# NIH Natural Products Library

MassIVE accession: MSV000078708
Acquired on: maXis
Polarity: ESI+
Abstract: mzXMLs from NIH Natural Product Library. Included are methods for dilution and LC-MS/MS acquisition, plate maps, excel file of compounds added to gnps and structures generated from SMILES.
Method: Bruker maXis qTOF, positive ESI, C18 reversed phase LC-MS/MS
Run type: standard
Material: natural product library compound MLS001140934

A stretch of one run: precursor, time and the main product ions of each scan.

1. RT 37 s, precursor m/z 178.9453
101.0034;1.000, 116.9338;0.323, 116.9618;0.539, 125.9671;0.363, 159.0895;0.422

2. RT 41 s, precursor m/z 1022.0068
107.0370;0.421, 123.9338;0.180, 333.1433;0.038, 434.9259;0.038, 827.9366;0.180, 869.5958;0.218, 875.3276;0.203, 878.8762;0.128, 879.3718;0.120, 881.7106;0.158, 943.7257;0.128, 944.0040;1.000, 944.8082;0.075, 944.9642;0.406, 945.0101;0.105, 945.9766;0.195

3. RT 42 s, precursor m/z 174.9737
98.9886;1.000, 116.0063;0.550, 120.9411;0.633, 138.9497;0.983, 144.0612;0.350, 159.0875;0.750

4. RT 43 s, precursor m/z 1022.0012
107.9698;0.306, 190.9834;0.046, 465.0291;0.046, 494.9121;0.389, 605.7764;0.389, 646.7128;0.194, 666.7626;0.287, 710.7275;0.176, 732.9561;0.185, 744.6305;0.139, 811.6672;0.185, 830.2177;0.287, 844.0209;0.204, 942.8824;0.333, 943.9636;0.500, 944.0088;1.000, 944.0562;0.231, 944.8819;0.333, 944.9990;0.278

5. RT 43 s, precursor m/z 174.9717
107.0000;0.496, 107.1215;0.268, 116.0061;1.000, 116.9340;0.339, 139.9554;0.252

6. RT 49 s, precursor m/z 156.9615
107.0018;0.333, 116.9036;0.248, 116.9811;0.381, 120.9341;0.114, 134.9407;1.000

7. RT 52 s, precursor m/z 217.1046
105.9647;0.368, 115.0518;0.330, 129.0077;0.085, 152.9246;0.358, 157.0102;1.000

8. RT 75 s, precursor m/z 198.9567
101.9491;0.283, 116.9299;0.389, 116.9794;0.354, 128.9493;0.327, 138.9485;0.593, 155.0739;0.257, 155.9799;0.257, 156.9612;1.000

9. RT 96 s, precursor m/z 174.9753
156.9630;1.000

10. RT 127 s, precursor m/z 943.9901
301.1264;0.542, 345.6747;0.104, 362.2755;1.000, 393.2357;0.687, 461.8719;0.667, 499.8666;0.229, 508.7881;0.563, 557.6959;0.917, 618.6797;0.458, 620.3641;0.417, 671.6755;0.625, 688.8369;0.563, 692.0428;0.458, 764.7028;0.979

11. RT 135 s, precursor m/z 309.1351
120.0886;0.976, 186.9028;0.690, 194.1082;0.905, 200.8486;1.000, 230.9317;0.976

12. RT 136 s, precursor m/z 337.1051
101.9712;0.911, 208.8795;1.000, 225.8759;0.933, 232.9298;0.844
